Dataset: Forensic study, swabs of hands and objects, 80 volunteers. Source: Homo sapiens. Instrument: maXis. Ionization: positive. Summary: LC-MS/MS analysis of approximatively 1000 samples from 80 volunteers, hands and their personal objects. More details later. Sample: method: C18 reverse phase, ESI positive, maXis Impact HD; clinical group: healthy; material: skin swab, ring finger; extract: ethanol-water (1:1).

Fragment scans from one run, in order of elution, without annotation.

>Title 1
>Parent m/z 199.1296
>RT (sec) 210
{79.059, 83}
{95.023, 88}
{109.099, 60}
{116.067, 75}
{119.084, 75}
{123.873, 54}
{137.087, 75}
{141.907, 62}
{149.137, 79}
{156.141, 83}
{159.969, 69}
{160.143, 76}
{171.072, 62}
{179.065, 84}
{183.147, 230}
{184.122, 87}
{193.131, 59}
{199.130, 999}

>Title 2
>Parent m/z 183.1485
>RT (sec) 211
{98.987, 65}
{101.079, 71}
{113.961, 88}
{121.102, 80}
{131.848, 62}
{134.025, 92}
{139.037, 72}
{151.073, 68}
{155.048, 87}
{156.137, 999}
{157.137, 65}
{159.968, 102}
{160.053, 78}
{161.098, 97}
{167.108, 63}
{169.014, 62}
{180.077, 67}
{183.146, 987}

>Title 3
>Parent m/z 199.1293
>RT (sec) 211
{99.080, 143}
{122.101, 134}
{133.051, 153}
{135.093, 141}
{137.061, 134}
{147.063, 183}
{153.093, 146}
{155.067, 176}
{155.101, 143}
{158.039, 198}
{159.971, 185}
{166.065, 166}
{183.096, 151}
{183.147, 292}
{187.071, 171}
{190.096, 146}
{193.046, 126}
{199.131, 999}

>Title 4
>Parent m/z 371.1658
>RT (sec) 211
{129.050, 148}
{167.074, 128}
{183.072, 138}
{187.069, 132}
{194.058, 138}
{198.097, 130}
{201.105, 124}
{207.097, 213}
{230.180, 144}
{236.078, 140}
{267.131, 128}
{291.118, 144}
{318.249, 164}
{336.764, 144}
{341.148, 191}
{360.206, 136}
{369.179, 185}
{371.165, 999}

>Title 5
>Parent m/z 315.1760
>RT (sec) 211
{85.062, 393}
{106.035, 351}
{111.042, 372}
{137.080, 340}
{149.058, 999}
{163.120, 345}
{195.039, 351}
{195.128, 340}
{204.087, 335}
{208.119, 383}
{221.109, 388}
{225.082, 340}
{233.115, 340}
{247.117, 340}
{263.173, 425}
{269.117, 345}
{290.718, 335}
{299.151, 425}

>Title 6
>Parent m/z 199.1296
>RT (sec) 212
{78.062, 282}
{109.073, 307}
{113.096, 317}
{124.882, 287}
{139.009, 287}
{139.110, 267}
{155.063, 242}
{177.049, 277}
{180.088, 307}
{180.138, 218}
{181.049, 267}
{181.078, 302}
{183.131, 218}
{183.151, 228}
{188.060, 341}
{193.034, 237}
{195.043, 287}
{199.128, 999}

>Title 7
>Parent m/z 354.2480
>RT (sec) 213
{103.075, 614}
{117.064, 211}
{131.077, 221}
{139.075, 211}
{141.084, 231}
{147.101, 597}
{159.070, 221}
{175.071, 248}
{211.112, 282}
{211.240, 255}
{218.046, 225}
{223.130, 235}
{228.113, 261}
{239.090, 221}
{337.218, 345}
{338.221, 221}
{352.214, 329}
{354.244, 999}

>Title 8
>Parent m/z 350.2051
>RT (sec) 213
{123.115, 359}
{141.186, 282}
{143.095, 494}
{176.093, 263}
{191.112, 252}
{202.107, 611}
{203.117, 238}
{209.122, 252}
{216.120, 461}
{217.128, 241}
{241.154, 249}
{243.142, 999}
{274.258, 252}
{279.185, 245}
{291.186, 271}
{291.678, 241}
{324.221, 391}
{350.209, 940}

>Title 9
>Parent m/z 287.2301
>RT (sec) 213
{109.096, 147}
{127.114, 164}
{133.099, 150}
{141.091, 152}
{165.062, 164}
{183.993, 187}
{184.169, 999}
{194.124, 161}
{216.098, 145}
{217.207, 180}
{220.076, 147}
{235.104, 178}
{241.147, 159}
{243.130, 164}
{248.102, 145}
{253.176, 143}
{270.148, 150}
{287.234, 204}

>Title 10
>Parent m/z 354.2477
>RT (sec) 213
{85.067, 142}
{87.044, 114}
{97.063, 146}
{103.076, 355}
{129.092, 152}
{147.100, 161}
{173.117, 188}
{180.061, 106}
{191.128, 105}
{218.143, 105}
{239.087, 105}
{250.070, 109}
{281.152, 107}
{337.218, 171}
{338.216, 116}
{339.226, 117}
{352.217, 132}
{354.246, 999}

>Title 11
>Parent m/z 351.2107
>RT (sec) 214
{102.091, 206}
{133.091, 179}
{143.096, 190}
{163.082, 182}
{167.107, 201}
{173.116, 177}
{227.139, 230}
{227.199, 209}
{235.096, 265}
{243.144, 270}
{250.142, 214}
{250.164, 179}
{261.090, 190}
{291.210, 190}
{331.220, 195}
{337.217, 179}
{349.196, 254}
{351.208, 999}

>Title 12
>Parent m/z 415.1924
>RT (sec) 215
{86.069, 92}
{109.103, 83}
{119.089, 100}
{124.086, 82}
{176.851, 88}
{196.979, 90}
{215.062, 91}
{231.049, 97}
{241.067, 84}
{245.137, 88}
{258.137, 96}
{299.082, 84}
{318.104, 87}
{325.143, 86}
{343.201, 157}
{379.215, 86}
{402.110, 86}
{415.195, 999}

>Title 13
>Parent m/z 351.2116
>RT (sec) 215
{103.078, 287}
{112.084, 287}
{127.080, 257}
{129.087, 274}
{147.102, 679}
{151.114, 295}
{159.123, 287}
{167.063, 287}
{202.112, 278}
{230.193, 274}
{232.094, 325}
{235.088, 476}
{237.017, 287}
{249.150, 312}
{250.163, 299}
{337.232, 354}
{349.172, 291}
{351.213, 999}

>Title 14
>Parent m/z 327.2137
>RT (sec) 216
{83.051, 525}
{105.990, 444}
{111.082, 999}
{127.107, 451}
{133.104, 533}
{140.078, 444}
{143.108, 747}
{168.106, 459}
{183.096, 459}
{212.142, 466}
{217.075, 444}
{221.151, 533}
{225.088, 444}
{235.147, 466}
{250.086, 511}
{253.135, 459}
{265.115, 518}
{325.203, 747}

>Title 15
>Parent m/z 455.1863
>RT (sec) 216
{86.095, 187}
{99.045, 180}
{99.079, 184}
{113.024, 187}
{147.049, 180}
{163.074, 196}
{217.087, 229}
{218.116, 202}
{231.017, 241}
{239.090, 999}
{240.090, 415}
{241.083, 193}
{257.129, 190}
{274.048, 223}
{329.118, 214}
{435.229, 187}
{437.251, 292}
{453.274, 899}

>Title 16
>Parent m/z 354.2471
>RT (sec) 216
{87.042, 126}
{103.074, 420}
{129.089, 239}
{130.017, 140}
{147.101, 365}
{153.098, 133}
{177.112, 167}
{179.046, 121}
{179.107, 119}
{240.139, 139}
{249.154, 148}
{254.173, 122}
{261.855, 130}
{307.177, 130}
{331.213, 128}
{348.865, 133}
{352.182, 140}
{354.246, 999}

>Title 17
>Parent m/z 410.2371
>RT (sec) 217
{93.072, 188}
{111.039, 212}
{117.049, 217}
{155.070, 876}
{173.080, 424}
{183.104, 199}
{188.073, 209}
{217.103, 280}
{223.171, 207}
{225.145, 194}
{239.094, 196}
{261.132, 405}
{305.150, 199}
{373.974, 199}
{393.209, 238}
{394.209, 421}
{395.286, 217}
{410.241, 999}

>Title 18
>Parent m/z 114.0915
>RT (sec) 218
{88.476, 124}
{114.092, 999}

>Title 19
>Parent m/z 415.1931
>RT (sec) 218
{125.093, 342}
{133.088, 364}
{155.101, 360}
{165.132, 351}
{184.082, 279}
{209.116, 364}
{234.107, 288}
{239.032, 364}
{239.084, 324}
{259.141, 297}
{294.155, 306}
{335.132, 329}
{335.220, 329}
{340.066, 306}
{357.022, 283}
{359.208, 306}
{377.199, 283}
{415.191, 999}

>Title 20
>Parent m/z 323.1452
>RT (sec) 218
{87.046, 184}
{101.061, 206}
{133.106, 206}
{155.099, 159}
{167.110, 161}
{198.072, 156}
{199.060, 206}
{223.094, 161}
{233.112, 189}
{237.084, 175}
{263.141, 206}
{263.234, 175}
{270.123, 167}
{276.196, 156}
{299.082, 178}
{303.180, 167}
{307.197, 175}
{323.149, 999}

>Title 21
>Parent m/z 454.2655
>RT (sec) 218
{129.071, 128}
{137.060, 184}
{154.039, 130}
{155.068, 404}
{156.071, 179}
{171.031, 132}
{173.082, 532}
{217.108, 263}
{238.114, 150}
{239.088, 896}
{261.133, 189}
{305.152, 292}
{309.148, 139}
{392.198, 150}
{433.236, 128}
{437.228, 334}
{438.230, 296}
{454.265, 999}

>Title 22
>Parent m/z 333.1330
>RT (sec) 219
{109.059, 342}
{122.040, 347}
{127.071, 310}
{137.054, 999}
{138.063, 492}
{144.075, 316}
{145.069, 388}
{167.070, 564}
{172.072, 352}
{193.104, 357}
{258.163, 331}
{280.066, 368}
{285.169, 310}
{286.144, 316}
{292.953, 342}
{315.114, 476}
{315.182, 378}
{327.048, 316}

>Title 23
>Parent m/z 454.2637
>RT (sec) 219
{129.098, 190}
{167.111, 180}
{173.079, 729}
{174.078, 173}
{177.108, 190}
{181.047, 296}
{193.087, 180}
{217.106, 229}
{239.090, 968}
{240.092, 252}
{253.143, 175}
{261.130, 497}
{262.134, 190}
{305.161, 327}
{430.155, 173}
{437.240, 265}
{452.251, 355}
{454.262, 999}

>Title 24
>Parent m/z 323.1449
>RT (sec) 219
{95.071, 140}
{109.103, 134}
{125.060, 138}
{137.059, 171}
{163.074, 154}
{209.119, 119}
{219.116, 116}
{227.135, 112}
{239.074, 138}
{272.142, 123}
{277.140, 151}
{289.158, 121}
{303.076, 114}
{307.145, 134}
{309.169, 119}
{317.155, 149}
{321.157, 127}
{323.146, 999}

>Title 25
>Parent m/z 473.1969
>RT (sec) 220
{98.984, 533}
{181.052, 474}
{209.150, 518}
{239.090, 466}
{241.132, 592}
{248.118, 488}
{249.181, 466}
{255.055, 459}
{259.058, 481}
{353.163, 540}
{368.726, 533}
{379.236, 548}
{386.182, 488}
{433.199, 511}
{452.220, 474}
{471.166, 496}
{471.284, 488}
{473.203, 999}

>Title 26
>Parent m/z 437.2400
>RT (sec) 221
{121.025, 249}
{133.082, 377}
{147.109, 249}
{155.067, 904}
{173.082, 827}
{203.131, 337}
{207.128, 271}
{217.107, 560}
{261.136, 746}
{293.085, 388}
{305.167, 366}
{336.056, 263}
{349.180, 355}
{366.108, 260}
{434.652, 252}
{435.173, 487}
{435.218, 589}
{437.241, 999}

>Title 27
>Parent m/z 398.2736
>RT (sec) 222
{87.053, 56}
{103.074, 174}
{129.092, 112}
{130.084, 59}
{133.088, 93}
{147.102, 156}
{163.066, 55}
{173.115, 125}
{207.082, 56}
{223.064, 59}
{225.108, 98}
{256.855, 67}
{322.119, 58}
{356.117, 77}
{379.236, 76}
{381.263, 84}
{385.210, 61}
{398.273, 999}

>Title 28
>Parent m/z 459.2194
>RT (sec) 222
{88.056, 40}
{162.027, 42}
{178.964, 47}
{203.185, 44}
{213.104, 42}
{217.178, 45}
{240.092, 44}
{241.093, 40}
{259.048, 39}
{272.145, 44}
{285.125, 44}
{312.340, 42}
{329.129, 39}
{329.691, 51}
{331.184, 42}
{456.294, 49}
{457.257, 129}
{459.222, 999}

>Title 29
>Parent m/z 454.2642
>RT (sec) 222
{147.075, 102}
{150.038, 98}
{155.072, 234}
{173.079, 556}
{217.108, 125}
{218.116, 104}
{237.116, 159}
{239.089, 579}
{261.128, 154}
{306.163, 158}
{350.825, 95}
{436.299, 87}
{437.240, 205}
{438.240, 154}
{445.725, 106}
{452.235, 104}
{452.274, 91}
{454.264, 999}

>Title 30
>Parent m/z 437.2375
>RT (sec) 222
{87.042, 278}
{115.079, 282}
{155.072, 300}
{173.084, 297}
{217.104, 473}
{231.127, 259}
{239.094, 267}
{261.134, 383}
{266.067, 267}
{305.164, 334}
{306.164, 327}
{307.703, 263}
{343.160, 267}
{353.081, 255}
{393.213, 357}
{417.229, 259}
{435.234, 387}
{437.234, 999}

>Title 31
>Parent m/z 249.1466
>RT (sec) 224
{117.065, 239}
{123.076, 217}
{132.042, 220}
{145.102, 187}
{153.088, 180}
{155.106, 242}
{167.061, 242}
{173.122, 213}
{174.070, 220}
{184.090, 279}
{187.080, 239}
{192.927, 217}
{195.134, 173}
{201.125, 224}
{216.113, 202}
{219.092, 180}
{241.101, 235}
{249.143, 999}

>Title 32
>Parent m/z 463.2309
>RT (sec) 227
{84.093, 515}
{107.049, 900}
{145.067, 553}
{149.053, 795}
{173.059, 999}
{183.099, 538}
{198.061, 605}
{211.071, 598}
{211.103, 492}
{253.141, 500}
{260.116, 538}
{265.118, 530}
{283.170, 908}
{349.195, 530}
{373.177, 674}
{374.194, 575}
{407.188, 772}
{463.227, 840}

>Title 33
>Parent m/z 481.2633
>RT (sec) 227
{89.061, 396}
{133.083, 318}
{155.068, 999}
{173.084, 521}
{173.099, 343}
{179.073, 362}
{217.108, 588}
{219.010, 357}
{243.117, 362}
{245.146, 352}
{283.170, 444}
{305.164, 444}
{349.182, 386}
{376.223, 347}
{411.181, 318}
{417.120, 381}
{441.144, 676}
{479.265, 627}

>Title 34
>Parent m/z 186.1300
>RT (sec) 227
{93.036, 291}
{99.065, 241}
{121.071, 280}
{121.101, 218}
{123.111, 207}
{125.991, 214}
{134.053, 237}
{145.106, 191}
{146.105, 168}
{161.969, 237}
{162.050, 218}
{163.116, 999}
{164.117, 218}
{169.120, 168}
{172.059, 222}
{180.018, 207}
{181.120, 459}
{186.127, 612}

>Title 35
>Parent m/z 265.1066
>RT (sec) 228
{117.075, 469}
{155.091, 442}
{156.057, 482}
{173.063, 693}
{174.997, 476}
{177.123, 421}
{185.019, 387}
{187.077, 537}
{187.112, 394}
{190.054, 945}
{202.064, 387}
{205.086, 999}
{213.151, 482}
{215.088, 415}
{218.090, 503}
{243.115, 394}
{247.230, 476}
{247.277, 394}

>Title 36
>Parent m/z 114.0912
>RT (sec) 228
{113.020, 71}
{113.041, 91}
{114.091, 999}
{114.115, 109}

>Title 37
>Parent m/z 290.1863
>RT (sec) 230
{102.090, 945}
{143.097, 397}
{145.047, 722}
{162.074, 391}
{193.140, 710}
{202.105, 650}
{203.111, 463}
{204.798, 415}
{206.137, 409}
{217.113, 686}
{219.086, 403}
{221.086, 397}
{223.825, 439}
{224.152, 530}
{227.142, 421}
{243.146, 999}
{270.090, 445}
{290.188, 559}

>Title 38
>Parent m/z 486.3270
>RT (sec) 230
{87.085, 46}
{89.058, 72}
{103.080, 146}
{129.092, 81}
{147.103, 143}
{173.113, 67}
{177.111, 63}
{184.072, 83}
{215.042, 58}
{223.094, 49}
{231.107, 50}
{339.173, 64}
{358.146, 53}
{381.241, 49}
{393.711, 48}
{466.206, 47}
{469.304, 120}
{486.329, 999}

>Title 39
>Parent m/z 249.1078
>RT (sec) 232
{98.979, 171}
{121.101, 149}
{122.064, 138}
{138.094, 111}
{159.045, 152}
{178.074, 179}
{180.109, 141}
{187.088, 111}
{200.995, 130}
{202.053, 109}
{207.108, 141}
{219.071, 185}
{220.102, 176}
{230.090, 144}
{233.152, 111}
{239.074, 168}
{245.137, 190}
{249.105, 999}

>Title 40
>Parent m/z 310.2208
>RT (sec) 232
{85.106, 310}
{91.064, 310}
{103.075, 488}
{111.042, 225}
{147.101, 999}
{148.104, 232}
{149.092, 256}
{162.065, 248}
{198.209, 256}
{202.064, 244}
{202.112, 252}
{211.170, 244}
{239.142, 240}
{247.086, 236}
{251.086, 279}
{253.106, 232}
{295.200, 244}
{310.220, 771}

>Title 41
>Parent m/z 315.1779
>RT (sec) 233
{95.046, 669}
{125.020, 631}
{135.083, 631}
{149.060, 970}
{156.078, 582}
{160.112, 602}
{169.084, 999}
{196.171, 650}
{222.059, 621}
{224.057, 611}
{239.164, 572}
{244.154, 602}
{267.157, 641}
{275.118, 563}
{280.133, 747}
{285.146, 669}
{295.185, 611}
{296.122, 737}

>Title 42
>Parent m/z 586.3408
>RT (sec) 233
{93.074, 542}
{101.065, 426}
{137.053, 761}
{155.070, 639}
{167.073, 451}
{173.075, 639}
{217.110, 755}
{256.139, 414}
{261.134, 810}
{277.159, 408}
{305.160, 999}
{323.105, 408}
{349.172, 621}
{525.303, 469}
{544.994, 426}
{569.305, 798}
{583.306, 725}
{583.366, 518}

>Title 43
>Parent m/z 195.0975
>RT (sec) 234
{137.089, 62}
{149.136, 83}
{151.099, 76}
{153.950, 128}
{162.061, 153}
{165.050, 112}
{165.078, 124}
{177.880, 49}
{182.156, 87}
{183.158, 80}
{185.159, 70}
{190.982, 87}
{195.097, 999}

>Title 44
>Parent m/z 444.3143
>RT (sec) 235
{97.108, 147}
{103.074, 239}
{140.087, 159}
{167.067, 246}
{183.139, 153}
{227.131, 186}
{244.011, 151}
{353.738, 157}
{385.244, 157}
{391.242, 149}
{393.223, 159}
{419.196, 149}
{427.288, 178}
{441.770, 145}
{441.805, 151}
{442.208, 188}
{442.291, 258}
{444.316, 999}

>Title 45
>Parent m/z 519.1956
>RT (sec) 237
{89.061, 55}
{121.060, 60}
{123.078, 58}
{131.056, 58}
{132.133, 62}
{133.085, 118}
{137.064, 54}
{165.888, 63}
{188.101, 55}
{199.108, 62}
{210.120, 54}
{243.161, 63}
{295.202, 66}
{509.222, 55}
{516.294, 66}
{516.379, 78}
{517.277, 69}
{519.194, 999}

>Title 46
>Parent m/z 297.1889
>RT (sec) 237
{89.060, 755}
{97.106, 451}
{103.075, 999}
{133.089, 725}
{147.100, 755}
{162.035, 451}
{169.187, 414}
{189.116, 536}
{199.066, 743}
{202.106, 500}
{209.133, 566}
{223.819, 749}
{227.094, 426}
{239.093, 481}
{242.093, 414}
{251.165, 414}
{278.127, 469}
{281.165, 512}

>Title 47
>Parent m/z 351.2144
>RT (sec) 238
{85.073, 140}
{103.073, 210}
{107.096, 113}
{141.094, 85}
{147.098, 98}
{147.119, 90}
{182.089, 98}
{209.038, 96}
{233.167, 123}
{236.087, 90}
{239.090, 154}
{268.104, 87}
{277.180, 96}
{291.156, 99}
{323.205, 93}
{333.207, 110}
{334.206, 101}
{351.210, 999}

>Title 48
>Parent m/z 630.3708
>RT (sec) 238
{121.101, 249}
{147.068, 249}
{155.062, 281}
{173.072, 289}
{181.050, 257}
{209.084, 734}
{240.966, 257}
{261.137, 257}
{283.242, 253}
{305.178, 369}
{333.168, 305}
{349.177, 269}
{376.219, 357}
{417.157, 361}
{464.238, 285}
{577.300, 289}
{584.261, 285}
{630.372, 999}

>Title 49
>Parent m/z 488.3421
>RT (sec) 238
{87.085, 234}
{96.098, 234}
{103.077, 464}
{131.109, 256}
{171.062, 227}
{177.144, 260}
{184.136, 227}
{247.233, 264}
{265.137, 245}
{269.130, 230}
{283.159, 256}
{323.112, 252}
{374.152, 249}
{435.287, 230}
{468.290, 230}
{471.287, 509}
{482.257, 260}
{488.341, 999}

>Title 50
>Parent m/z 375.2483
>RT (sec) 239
{95.081, 69}
{105.067, 65}
{107.083, 63}
{125.098, 65}
{125.140, 60}
{174.104, 61}
{198.185, 105}
{213.186, 62}
{224.201, 70}
{227.127, 69}
{231.129, 83}
{242.209, 999}
{243.215, 226}
{244.214, 113}
{319.148, 60}
{357.216, 60}
{358.206, 78}
{375.246, 121}

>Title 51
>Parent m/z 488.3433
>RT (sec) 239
{80.059, 252}
{83.050, 249}
{103.078, 236}
{120.086, 226}
{123.118, 259}
{137.096, 230}
{270.123, 346}
{270.862, 226}
{285.186, 223}
{295.138, 239}
{319.102, 249}
{325.095, 268}
{359.171, 220}
{443.236, 220}
{450.190, 213}
{454.286, 268}
{471.339, 314}
{488.340, 999}

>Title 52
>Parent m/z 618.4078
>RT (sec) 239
{129.092, 281}
{137.094, 181}
{144.077, 168}
{147.103, 266}
{166.091, 168}
{167.063, 189}
{177.116, 166}
{189.062, 171}
{284.133, 197}
{302.091, 171}
{374.179, 171}
{375.048, 197}
{385.175, 176}
{487.155, 213}
{600.785, 189}
{615.679, 192}
{616.685, 208}
{618.404, 999}

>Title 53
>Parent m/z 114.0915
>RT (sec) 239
{88.877, 176}
{95.081, 131}
{97.030, 171}
{111.995, 150}
{114.093, 999}

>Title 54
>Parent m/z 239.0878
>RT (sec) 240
{80.949, 80}
{83.050, 69}
{106.981, 66}
{107.048, 70}
{109.063, 67}
{116.002, 69}
{128.115, 76}
{138.043, 68}
{142.122, 66}
{143.051, 67}
{155.109, 67}
{168.054, 85}
{177.070, 87}
{210.025, 97}
{215.103, 77}
{220.049, 80}
{237.125, 82}
{239.089, 999}

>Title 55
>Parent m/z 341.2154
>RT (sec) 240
{89.061, 304}
{103.077, 999}
{133.085, 604}
{137.065, 359}
{144.068, 313}
{147.103, 985}
{149.094, 318}
{175.074, 300}
{177.110, 454}
{189.111, 454}
{207.002, 359}
{213.035, 300}
{216.121, 327}
{259.176, 300}
{273.054, 331}
{293.153, 300}
{300.096, 522}
{326.225, 599}

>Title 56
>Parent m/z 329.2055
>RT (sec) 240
{123.080, 125}
{123.114, 142}
{126.080, 146}
{127.046, 112}
{143.092, 370}
{153.134, 118}
{157.097, 135}
{185.090, 999}
{202.108, 283}
{203.100, 238}
{204.101, 107}
{243.146, 203}
{256.824, 143}
{257.818, 140}
{272.152, 108}
{279.135, 115}
{295.194, 196}
{305.083, 123}

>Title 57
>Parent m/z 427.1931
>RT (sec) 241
{81.074, 214}
{123.043, 205}
{134.096, 192}
{139.068, 202}
{155.143, 239}
{175.113, 217}
{197.122, 226}
{209.072, 192}
{215.097, 214}
{227.085, 214}
{239.080, 192}
{245.140, 226}
{312.130, 195}
{314.205, 214}
{371.104, 195}
{419.278, 226}
{425.214, 382}
{427.197, 999}

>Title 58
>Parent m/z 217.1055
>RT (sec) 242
{98.103, 184}
{99.076, 181}
{111.040, 165}
{111.080, 200}
{126.113, 215}
{155.065, 375}
{156.076, 190}
{163.111, 153}
{172.069, 231}
{173.081, 356}
{173.119, 184}
{174.075, 275}
{176.069, 172}
{179.001, 175}
{185.070, 222}
{194.089, 219}
{195.084, 212}
{217.103, 999}

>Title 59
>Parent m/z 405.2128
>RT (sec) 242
{97.049, 113}
{97.106, 88}
{111.080, 150}
{117.049, 84}
{143.069, 98}
{169.084, 108}
{213.113, 118}
{217.145, 106}
{227.123, 132}
{231.113, 167}
{245.131, 127}
{270.240, 94}
{300.131, 87}
{319.166, 144}
{385.230, 105}
{387.200, 223}
{388.202, 91}
{403.230, 999}

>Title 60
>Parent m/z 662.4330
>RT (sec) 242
{101.057, 227}
{103.076, 585}
{105.073, 256}
{173.137, 210}
{183.026, 217}
{211.075, 214}
{222.166, 227}
{227.078, 210}
{247.079, 237}
{253.153, 217}
{269.189, 223}
{324.092, 223}
{335.190, 214}
{367.201, 214}
{436.681, 253}
{465.261, 207}
{517.170, 240}
{662.431, 999}

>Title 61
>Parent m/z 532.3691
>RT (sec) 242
{103.076, 451}
{121.099, 425}
{139.112, 400}
{181.092, 483}
{191.098, 477}
{233.121, 419}
{237.050, 477}
{253.106, 393}
{297.193, 425}
{301.092, 400}
{304.170, 406}
{315.683, 425}
{353.148, 445}
{430.170, 464}
{451.155, 393}
{456.194, 400}
{512.344, 490}
{532.364, 999}

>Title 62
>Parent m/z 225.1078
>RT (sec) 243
{116.075, 211}
{125.095, 387}
{148.082, 175}
{163.071, 261}
{165.070, 239}
{167.066, 175}
{184.095, 351}
{185.103, 248}
{189.133, 216}
{192.075, 216}
{195.073, 283}
{203.091, 315}
{203.968, 189}
{206.080, 230}
{206.102, 248}
{212.012, 274}
{221.074, 166}
{225.106, 999}

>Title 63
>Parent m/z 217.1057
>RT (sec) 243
{95.088, 286}
{111.040, 660}
{116.991, 282}
{127.093, 282}
{131.157, 286}
{145.098, 291}
{153.120, 238}
{155.065, 233}
{156.061, 264}
{163.031, 216}
{163.115, 264}
{170.054, 317}
{173.077, 445}
{181.122, 233}
{182.124, 304}
{187.103, 379}
{199.131, 999}
{217.105, 955}

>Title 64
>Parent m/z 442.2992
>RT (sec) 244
{89.062, 102}
{103.075, 270}
{117.091, 116}
{138.087, 89}
{147.101, 239}
{183.144, 84}
{185.008, 84}
{191.132, 127}
{224.129, 95}
{240.114, 76}
{257.065, 80}
{273.067, 79}
{303.141, 94}
{332.190, 91}
{384.204, 97}
{408.159, 85}
{425.211, 81}
{442.300, 999}

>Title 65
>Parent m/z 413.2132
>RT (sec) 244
{99.044, 137}
{109.132, 149}
{122.110, 153}
{123.107, 151}
{141.096, 127}
{166.119, 119}
{183.104, 159}
{185.114, 131}
{195.028, 153}
{223.139, 139}
{227.132, 145}
{235.083, 147}
{239.091, 147}
{294.165, 179}
{360.199, 125}
{397.189, 181}
{411.206, 191}
{413.217, 999}

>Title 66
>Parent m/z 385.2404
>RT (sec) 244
{89.061, 693}
{100.048, 263}
{103.074, 686}
{133.085, 999}
{147.103, 636}
{157.101, 326}
{175.147, 226}
{177.112, 350}
{203.108, 220}
{221.133, 516}
{267.148, 220}
{293.169, 236}
{297.142, 290}
{315.207, 236}
{334.666, 256}
{369.196, 216}
{383.213, 370}
{385.239, 529}

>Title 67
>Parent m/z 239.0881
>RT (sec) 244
{110.919, 117}
{121.066, 69}
{129.172, 69}
{133.104, 75}
{163.076, 83}
{163.114, 117}
{174.091, 163}
{183.128, 26}
{195.103, 65}
{205.008, 123}
{205.082, 79}
{206.108, 113}
{207.100, 97}
{217.157, 38}
{220.144, 95}
{239.090, 999}

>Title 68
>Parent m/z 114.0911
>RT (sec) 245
{82.966, 117}
{114.092, 999}

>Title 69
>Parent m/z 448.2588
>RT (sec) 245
{85.065, 117}
{104.069, 126}
{133.085, 112}
{156.084, 114}
{165.060, 339}
{170.091, 131}
{213.119, 155}
{215.056, 112}
{259.099, 120}
{292.204, 110}
{337.111, 119}
{363.194, 136}
{375.209, 110}
{389.209, 110}
{415.679, 134}
{431.247, 133}
{441.083, 147}
{448.263, 999}

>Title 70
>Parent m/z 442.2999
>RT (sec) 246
{103.074, 134}
{103.106, 54}
{123.042, 53}
{125.098, 53}
{133.088, 59}
{147.101, 205}
{167.108, 57}
{177.124, 54}
{191.131, 94}
{209.130, 52}
{245.146, 74}
{249.981, 57}
{265.153, 81}
{301.133, 52}
{341.214, 71}
{392.236, 67}
{435.216, 53}
{442.300, 999}

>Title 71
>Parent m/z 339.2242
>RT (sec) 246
{83.051, 622}
{99.045, 604}
{109.067, 999}
{147.094, 587}
{152.061, 534}
{152.108, 596}
{169.107, 587}
{177.108, 604}
{187.079, 587}
{190.115, 622}
{202.098, 587}
{222.755, 543}
{223.071, 596}
{241.126, 657}
{298.178, 578}
{306.188, 569}
{337.099, 937}
{337.194, 885}

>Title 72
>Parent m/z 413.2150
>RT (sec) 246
{97.061, 171}
{119.088, 212}
{126.031, 163}
{143.105, 161}
{167.068, 168}
{193.131, 161}
{194.052, 183}
{199.074, 146}
{269.045, 154}
{292.163, 156}
{315.171, 149}
{337.092, 149}
{351.234, 156}
{363.151, 188}
{373.167, 212}
{411.206, 324}
{411.249, 151}
{413.212, 999}

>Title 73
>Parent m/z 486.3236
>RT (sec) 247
{89.059, 98}
{99.041, 61}
{103.074, 424}
{124.079, 68}
{133.088, 77}
{143.103, 66}
{147.097, 258}
{191.129, 97}
{247.132, 70}
{283.185, 64}
{291.128, 64}
{340.242, 60}
{358.149, 63}
{386.245, 64}
{416.250, 63}
{425.188, 61}
{438.223, 61}
{486.326, 999}

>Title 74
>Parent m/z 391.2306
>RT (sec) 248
{95.089, 440}
{121.097, 461}
{125.091, 531}
{125.109, 587}
{137.054, 440}
{139.117, 475}
{143.100, 496}
{255.092, 461}
{265.992, 461}
{286.688, 489}
{298.133, 489}
{322.872, 482}
{349.151, 447}
{355.268, 608}
{359.248, 454}
{382.973, 615}
{389.206, 475}
{389.257, 999}
